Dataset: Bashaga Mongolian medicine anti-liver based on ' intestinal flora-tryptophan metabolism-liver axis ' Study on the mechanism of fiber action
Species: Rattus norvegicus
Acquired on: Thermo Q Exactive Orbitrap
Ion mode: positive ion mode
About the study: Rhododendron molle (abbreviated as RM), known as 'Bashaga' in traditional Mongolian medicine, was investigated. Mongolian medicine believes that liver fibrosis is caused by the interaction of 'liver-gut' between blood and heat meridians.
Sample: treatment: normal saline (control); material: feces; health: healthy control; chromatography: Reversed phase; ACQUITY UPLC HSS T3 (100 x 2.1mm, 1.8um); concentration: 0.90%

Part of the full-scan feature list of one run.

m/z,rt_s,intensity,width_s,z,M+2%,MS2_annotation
131.975,11,3.9e6,50,-,-,
146.165,58,1.9e7,8,1,-,
129.139,60,3.2e6,15,1,-,
128.020,62,4.2e8,8,1,14,
110.009,62,2.4e8,8,1,1,
218.984,62,1.8e8,8,1,28,
242.000,62,8.3e7,8,1,27,
151.036,62,7.0e7,8,1,16,
129.020,62,5.3e7,8,1,3,
200.973,62,5.0e7,8,1,25,
105.004,62,3.3e7,8,1,15,
146.030,62,3.2e7,8,1,14,
111.010,62,3.0e7,8,1,3,
216.951,62,3.0e7,8,1,11,
100.025,62,2.9e7,8,1,20,
125.987,62,2.2e7,8,1,1,
234.961,62,1.6e7,8,1,15,
223.989,62,1.4e7,8,1,27,
123.041,62,1.3e7,10,1,15,
232.923,62,9.6e6,10,1,13,
286.959,62,9.3e6,8,-,-,
152.036,62,9.3e6,8,1,-,
118.035,62,7.1e6,8,-,-,
143.997,62,6.9e6,8,-,-,
400.939,62,6.5e6,8,-,-,
132.998,62,6.5e6,10,1,23,
198.940,62,6.4e6,8,1,12,
265.016,62,5.1e6,8,1,25,
169.046,62,5.1e6,8,1,12,
255.939,62,5.0e6,13,1,11,
257.977,62,4.9e6,8,1,9,
101.026,62,4.6e6,8,-,-,
402.937,62,4.5e6,8,1,16,
102.971,62,4.4e6,8,-,-,
190.989,62,4.2e6,8,-,-,
268.948,62,3.8e6,8,1,34,
401.940,62,3.7e6,8,-,-,
239.967,62,3.7e6,8,-,-,
288.956,62,3.7e6,8,1,-,
147.031,62,3.7e6,10,1,27,
182.963,62,3.6e6,8,-,-,
156.014,62,3.5e6,8,1,19,
123.014,62,3.3e6,10,-,-,
250.934,62,3.2e6,13,1,16,
287.960,62,3.2e6,8,-,-,
222.979,62,3.0e6,8,-,-,
304.969,62,3.0e6,8,1,40,
273.950,62,2.9e6,13,-,-,
261.006,62,2.8e6,8,-,-,
147.025,62,2.6e6,10,-,-,
416.917,62,2.6e6,8,-,-,
142.035,62,2.5e6,8,-,-,
141.051,62,2.4e6,8,1,25,
114.988,62,2.3e6,6,-,-,
302.936,62,2.3e6,8,-,-,
372.944,62,2.2e6,8,-,-,
112.113,62,2.2e6,13,-,-,
240.953,62,2.0e6,8,-,-,
130.087,67,8.9e6,8,1,-,
122.925,69,1.0e7,6,-,-,
209.129,71,7.0e6,6,-,-,C11H17N2O2+
188.176,71,4.9e6,11,1,-,C9H22N3O+
189.160,71,2.2e6,11,-,-,
156.077,71,2.0e6,13,-,-,histidine; C6H9N3O2 [M+H]+
175.119,73,9.6e6,11,1,-,Arginine; C6H14N4O2 [M+H]+
104.108,75,1.3e7,13,-,-,
203.053,77,1.8e7,10,1,-,
219.027,77,1.1e7,8,-,-,
164.129,77,7.4e6,10,1,-,
249.046,77,2.4e6,10,-,-,
130.050,79,1.8e7,10,1,-,
381.080,79,1.3e7,14,1,5,
451.031,79,7.5e6,8,1,33,
120.066,79,6.1e6,13,-,-,C4H10NO3+
270.967,79,5.9e6,8,-,-,
319.162,79,4.1e6,10,1,-,
258.110,79,3.8e6,8,-,-,C8H21NO6P+
152.071,79,3.0e6,8,-,-,C8H10NO2+
102.056,79,2.7e6,10,-,-,
198.085,79,2.5e6,8,-,-,
169.097,79,2.3e6,10,-,-,
399.145,79,2.2e6,6,-,-,
147.077,79,2.0e6,13,-,-,
148.061,81,4.9e7,10,1,-,glutamic acid; C5H9NO4 [M+H]+
159.077,81,3.7e7,8,1,-,C6H11N2O3+
176.103,81,3.5e7,8,1,12,Citrulline; C6H13N3O3 [M+H]+
246.182,81,1.0e7,10,1,-,
280.996,81,8.6e6,10,1,7,
242.114,81,7.3e6,10,-,-,C10H16N3O4+
174.969,81,5.8e6,10,-,-,
206.103,81,3.7e6,12,-,-,
260.054,81,3.7e6,6,-,-,
132.113,81,3.5e6,8,-,-,
115.087,81,3.5e6,8,-,-,
198.098,81,3.5e6,10,-,-,
294.004,81,3.3e6,10,-,-,
421.020,81,3.1e6,6,-,-,
295.012,81,3.0e6,10,-,-,
234.990,81,2.9e6,10,-,-,
208.118,81,2.7e6,8,-,-,
113.071,81,2.0e6,8,-,-,
208.031,81,2.0e6,8,-,-,
112.051,84,2.6e7,6,-,-,Cytosine; C4H5N3O [M+H]+
265.112,84,1.5e7,8,1,-,Thiamine; C12H17N4OS [M]+
250.985,84,5.8e6,12,-,-,
122.072,84,5.5e6,8,-,-,C6H8N3+
162.113,84,4.9e6,12,1,-,C7H16NO3+
148.097,84,4.0e6,12,1,-,
144.048,84,3.5e6,10,-,-,
265.001,84,2.6e6,10,-,-,
244.166,84,2.5e6,14,-,-,
186.969,84,2.2e6,14,-,-,
289.057,86,4.0e6,8,2,-,
192.980,86,3.7e6,8,-,-,
433.020,86,2.7e6,8,-,-,
225.124,86,2.6e6,14,1,-,
775.136,86,2.2e6,6,-,-,
116.071,88,5.7e7,8,1,-,C5H9NO2 [M+H]+
118.087,88,2.9e7,8,1,-,
204.087,88,1.7e7,12,1,-,C8H14NO5+
360.150,88,1.7e7,8,1,-,
325.113,88,1.4e7,10,1,3,
370.084,88,1.2e7,8,2,-,
365.106,88,1.1e7,10,1,-,
443.049,88,8.9e6,15,1,8,
186.076,88,7.7e6,10,1,-,C8H12NO4+
145.050,88,5.9e6,12,-,-,C6H9O4+
132.102,88,5.4e6,8,-,-,
222.098,88,4.8e6,10,-,-,
175.072,88,4.0e6,12,-,-,
127.039,88,3.9e6,15,-,-,
144.066,88,3.4e6,12,-,-,
163.060,88,3.1e6,12,-,-,
739.159,88,3.1e6,6,-,-,
146.118,88,3.1e6,10,-,-,
244.080,88,2.8e6,12,-,-,
168.066,88,2.7e6,10,-,-,
362.097,88,2.7e6,6,-,-,
274.052,88,2.7e6,10,-,-,
160.097,88,2.7e6,15,-,-,
274.092,88,2.5e6,8,-,-,
397.043,88,2.4e6,10,-,-,
342.140,88,2.3e6,8,-,-,
337.022,88,2.2e6,13,-,-,
138.055,90,8.8e6,13,1,-,C7H8NO2+
276.119,90,3.8e6,13,-,-,
141.066,92,2.3e7,11,-,-,
176.092,92,3.1e6,13,-,-,C7H14NO4+
189.124,92,2.8e6,11,-,-,
266.160,92,2.4e6,13,1,-,
246.109,92,2.3e6,11,-,-,
219.098,94,2.1e6,13,-,-,
559.096,96,2.7e6,13,1,-,
184.072,96,2.6e6,15,-,-,
128.951,103,3.3e6,56,1,-,
141.959,113,6.4e7,51,1,3,
159.969,113,3.0e7,47,1,7,
139.964,113,4.0e6,47,1,11,
131.975,113,3.4e6,77,1,-,
200.973,113,2.8e6,47,1,3,
118.943,115,2.2e6,23,1,-,
118.087,119,1.6e7,15,1,-,
132.102,126,5.8e6,9,1,-,
160.133,126,3.2e6,9,-,-,
162.113,126,2.0e6,9,-,-,
136.062,128,1.2e8,9,1,-,
290.135,128,9.1e6,11,1,3,C11H20N3O6+
152.057,128,8.4e6,6,-,-,C5H6N5O+
186.088,128,5.8e6,9,1,-,
264.144,128,4.8e6,13,1,-,
130.087,128,2.5e6,11,-,-,
266.160,128,2.1e6,9,-,-,
137.059,128,1.9e6,9,-,-,
113.035,130,1.7e7,11,1,-,Uracil; C4H4N2O2 [M+H]+
246.134,130,4.5e6,15,1,-,C11H20NO5+
212.960,130,4.1e6,9,-,-,
238.155,132,3.5e6,13,1,-,C12H20N3O2+
174.113,132,2.5e6,15,1,-,
150.059,135,2.1e7,11,1,-,C5H11NO2S [M+H]+
155.082,135,7.4e6,11,1,-,C7H11N2O2+
133.032,135,7.2e6,11,1,4,C5H9O2S+
137.071,135,2.2e6,13,-,-,
124.040,137,9.0e7,9,1,-,C6H6NO2+
139.050,137,1.9e7,11,1,-,Urocanic acid; C6H6N2O2 [M+H]+
158.962,137,2.6e6,42,-,-,
130.967,137,2.0e6,70,-,-,
139.964,143,2.2e6,8,-,-,
170.081,145,1.1e7,8,1,-,pyridoxine; C8H11NO3 [M+H]+
176.128,145,9.8e6,8,1,-,
146.118,145,7.3e6,6,-,-,C7H16NO2+
250.155,145,4.6e6,8,-,-,
160.061,145,4.0e6,8,-,-,
232.155,145,3.4e6,8,-,-,
363.140,145,2.7e6,8,-,-,
262.129,145,2.5e6,8,-,-,
166.073,145,2.2e6,8,-,-,
144.102,145,2.1e6,8,-,-,
187.108,145,2.0e6,8,-,-,
190.108,145,2.0e6,11,-,-,
137.046,147,1.2e8,8,1,-,
153.041,147,4.7e7,11,1,-,
260.124,147,8.2e6,8,1,-,
299.160,147,6.2e6,8,1,-,
230.187,147,6.0e6,8,-,-,
259.129,147,5.2e6,11,1,18,
230.139,147,4.4e6,8,-,-,
192.160,147,4.1e6,8,-,-,
247.129,147,3.9e6,13,1,-,
152.071,147,3.7e6,8,-,-,
156.066,147,3.5e6,11,-,-,C7H10NO3+
234.134,147,3.3e6,11,-,-,C10H20NO5+
244.118,147,2.5e6,8,-,-,
204.087,147,2.1e6,13,-,-,
248.150,147,2.1e6,13,-,-,
168.066,147,2.1e6,13,-,-,
272.124,149,3.1e6,10,1,-,
138.055,149,2.6e6,13,-,-,
182.082,152,1.8e7,10,1,-,C9H12NO3+
136.076,152,8.8e6,8,-,-,
174.124,152,8.5e6,8,-,-,C7H16N3O2+
209.129,152,7.8e6,11,1,-,
276.108,152,6.8e6,11,1,-,C11H18NO7+
165.055,152,5.9e6,8,-,-,
152.057,152,5.3e6,11,-,-,
136.062,152,5.1e6,8,-,-,
268.104,152,3.1e6,10,-,-,
123.044,152,3.0e6,8,-,-,
144.066,152,2.2e6,11,-,-,
186.076,152,2.0e6,15,-,-,
132.102,154,9.0e7,11,1,-,
196.097,154,3.6e7,11,1,-,C10H14NO3+
434.190,154,8.3e6,8,-,-,
184.061,154,8.2e6,13,1,-,
261.145,154,3.9e6,8,-,-,C11H21N2O5+
239.139,154,3.1e6,15,1,-,
230.114,154,2.5e6,15,-,-,
150.092,156,1.2e7,8,1,-,
362.160,156,4.4e6,6,-,-,
215.139,156,3.3e6,11,-,-,C10H19N2O3+
355.187,156,2.9e6,8,1,-,
180.102,156,2.8e6,8,-,-,
166.050,156,2.6e6,8,-,-,
212.092,156,2.1e6,17,-,-,
210.113,158,4.8e6,11,1,-,C11H16NO3+
269.150,158,4.3e6,15,1,-,
324.181,158,4.1e6,9,1,-,
127.051,158,3.8e6,11,-,-,Thymine; C5H6N2O2 [M+H]+
217.155,158,2.8e6,9,-,-,
248.114,162,2.1e6,9,-,-,
120.081,164,5.9e7,9,1,-,C8H10N+
166.087,164,5.4e7,9,1,-,Phenylalanine; C9H11NO2 [M+H]+
113.964,164,2.3e7,70,1,4,
226.108,164,1.9e7,11,1,-,C11H16NO4+
223.144,164,8.4e6,9,1,-,
283.166,164,5.8e6,8,1,-,
336.156,164,5.1e6,9,-,-,
227.996,164,2.3e6,9,-,-,
118.066,164,2.2e6,9,-,-,
220.118,166,1.5e7,8,1,-,pantothenic acid; C9H17NO5 [M+H]+
229.155,166,9.4e6,11,1,-,
182.986,166,7.7e6,45,1,-,
128.144,166,5.5e6,8,1,-,C8H18N+
189.124,166,2.9e6,8,-,-,
233.150,166,2.8e6,11,-,-,C10H21N2O4+
265.155,166,2.8e6,11,-,-,
203.140,166,2.5e6,8,-,-,
271.166,169,3.2e7,11,1,1,
158.082,169,3.1e6,13,-,-,
254.103,169,2.1e6,11,-,-,
295.166,171,1.8e7,9,1,-,
208.061,171,6.7e6,7,-,-,C10H10NO4+
240.123,171,4.2e6,9,1,-,C12H18NO4+
206.045,171,2.9e6,11,-,-,
237.160,171,2.7e6,15,-,-,
231.171,173,4.1e6,15,1,-,
188.071,175,9.7e6,9,1,-,
205.098,175,3.7e6,9,-,-,Tryptophan; C11H12N2O2 [M+H]+
297.181,175,2.8e6,9,-,-,
385.176,175,2.6e6,9,-,-,
311.161,175,2.2e6,11,-,-,
248.150,175,2.0e6,9,-,-,
325.176,177,2.1e7,9,1,-,
309.181,177,3.6e6,11,-,-,
197.129,177,3.2e6,9,-,-,C10H17N2O2+
180.102,179,2.6e6,11,-,-,C10H14NO2+
144.081,181,6.1e6,8,1,-,C10H10N+
263.139,181,2.3e6,15,1,-,
190.050,184,1.9e7,11,1,-,
302.197,184,4.2e6,13,-,-,
245.186,184,4.0e6,11,1,-,
278.197,184,3.1e6,11,-,-,
208.061,186,8.3e7,8,1,-,C10H10NO4+
162.055,186,8.2e7,8,1,-,C9H8NO2+
154.991,186,3.1e7,55,1,-,
122.097,186,2.9e7,8,1,-,C8H12N+
258.207,186,1.5e7,8,1,-,
138.055,186,9.2e6,8,-,-,C7H8NO2+
303.007,186,6.5e6,8,-,-,
172.520,186,6.5e6,8,2,-,
275.139,186,6.4e6,8,1,-,C15H19N2O3+
169.978,186,4.0e6,237,-,-,
231.113,186,3.9e6,9,1,-,
230.043,186,3.1e6,8,-,-,
194.118,186,3.0e6,8,-,-,
248.140,186,2.7e6,8,-,-,
134.060,186,2.7e6,8,-,-,
307.986,186,2.0e6,8,-,-,
279.171,188,2.3e6,11,1,-,
439.187,188,2.1e6,6,1,-,
222.076,188,2.0e6,11,-,-,
130.159,190,2.6e8,9,1,-,
269.175,190,7.5e6,9,1,-,C15H25O4+
135.117,194,7.9e6,9,1,-,
195.138,194,4.9e6,13,-,-,C12H19O2+
235.170,194,4.9e6,11,-,-,
179.071,194,4.3e6,11,-,-,C10H11O3+
306.191,194,3.9e6,11,-,-,C14H28NO6+
326.105,194,3.2e6,9,1,-,
213.149,194,3.0e6,9,-,-,
223.170,194,2.6e6,8,-,-,C14H23O2+
637.287,194,2.1e6,9,1,-,
121.102,194,2.1e6,15,-,-,
227.128,196,4.1e6,13,-,-,C12H19O4+
163.112,196,2.9e6,11,1,-,
191.107,196,2.7e6,11,1,-,
209.118,196,2.4e6,13,-,-,
340.085,196,2.4e6,9,-,-,
118.066,196,2.0e6,17,-,-,
192.066,198,2.6e7,11,1,-,C10H10NO3+
679.512,198,7.7e6,9,1,-,
340.260,198,5.8e6,13,2,-,
146.060,201,2.1e7,17,1,-,C9H8NO+
453.344,201,8.2e6,9,2,-,
814.578,201,5.5e6,6,1,-,
701.494,201,5.4e6,9,1,-,
193.123,201,4.8e6,11,1,-,
397.304,201,4.7e6,11,2,-,
468.308,201,3.9e6,11,1,-,C24H42N3O6+
395.291,201,3.1e6,15,1,-,
927.663,201,2.6e6,9,1,-,
905.680,201,2.4e6,9,1,-,
174.055,201,2.4e6,11,-,-,
133.102,201,2.2e6,13,1,-,
211.133,203,3.5e6,9,-,-,Jasmonic acid; C12H18O3 [M+H]+
235.108,203,3.2e6,8,-,-,
179.107,203,2.8e6,9,-,-,C11H15O2+
338.069,203,2.4e6,9,1,-,
225.113,203,2.3e6,9,-,-,
110.021,205,1.7e7,53,-,-,
364.233,205,7.9e6,11,-,-,
249.149,205,2.4e6,11,-,-,C15H21O3+
203.144,205,2.4e6,8,-,-,
267.160,205,2.3e6,11,-,-,
450.297,205,2.2e6,11,-,-,
159.117,205,2.1e6,11,-,-,
595.350,207,6.6e7,8,1,8,
164.071,207,1.6e7,8,1,-,C9H10NO2+
593.334,207,5.3e6,8,1,-,
349.238,207,4.1e6,13,1,-,C21H33O4+
452.312,209,4.2e6,8,1,-,
281.118,209,3.7e6,9,-,-,
180.102,209,3.2e6,11,1,-,
112.018,211,2.2e6,39,-,-,
177.055,213,9.3e6,9,1,-,
313.108,213,6.9e6,13,1,-,
295.097,213,6.0e6,9,-,-,
172.206,213,4.8e6,9,-,-,
305.186,213,3.7e6,11,-,-,
195.066,213,3.4e6,9,-,-,
309.206,213,3.2e6,26,1,-,
348.145,213,2.6e6,9,-,-,
291.196,213,2.4e6,43,1,-,C18H27O3+
233.154,215,4.4e6,17,1,-,
422.276,215,2.5e6,11,-,-,
381.312,218,6.9e6,9,1,-,C22H41N2O3+
237.185,218,3.0e6,11,1,-,
441.203,220,7.0e6,9,1,-,
244.228,220,4.8e6,11,1,-,C14H30NO2+
401.338,220,3.7e6,11,1,-,C22H45N2O4+
393.275,220,3.5e6,9,-,-,C22H37N2O4+
369.226,220,3.5e6,13,1,-,
299.128,220,3.4e6,9,-,-,C18H19O4+
197.118,220,3.2e6,9,-,-,
463.185,220,2.8e6,9,1,-,
377.280,222,5.8e6,11,1,-,
367.210,224,3.0e6,22,1,-,
148.076,226,9.0e6,9,-,-,
315.123,226,3.2e6,9,-,-,C18H19O5+
395.291,228,2.4e7,9,1,-,C22H39N2O4+
399.322,228,3.4e6,11,1,-,C22H43N2O4+
146.060,228,2.3e6,11,-,-,
130.065,231,4.1e6,9,-,-,
345.243,231,4.1e6,13,1,-,C22H33O3+
327.232,231,3.9e6,11,1,-,
176.071,231,3.8e6,9,-,-,C10H10NO2+
379.296,233,1.4e8,9,1,3,C22H39N2O3+
383.327,233,1.3e7,9,1,-,C22H43N2O3+
365.317,233,3.2e6,6,-,-,
361.285,235,5.2e6,11,1,-,C22H37N2O2+
351.253,235,3.9e6,9,-,-,C21H35O4+
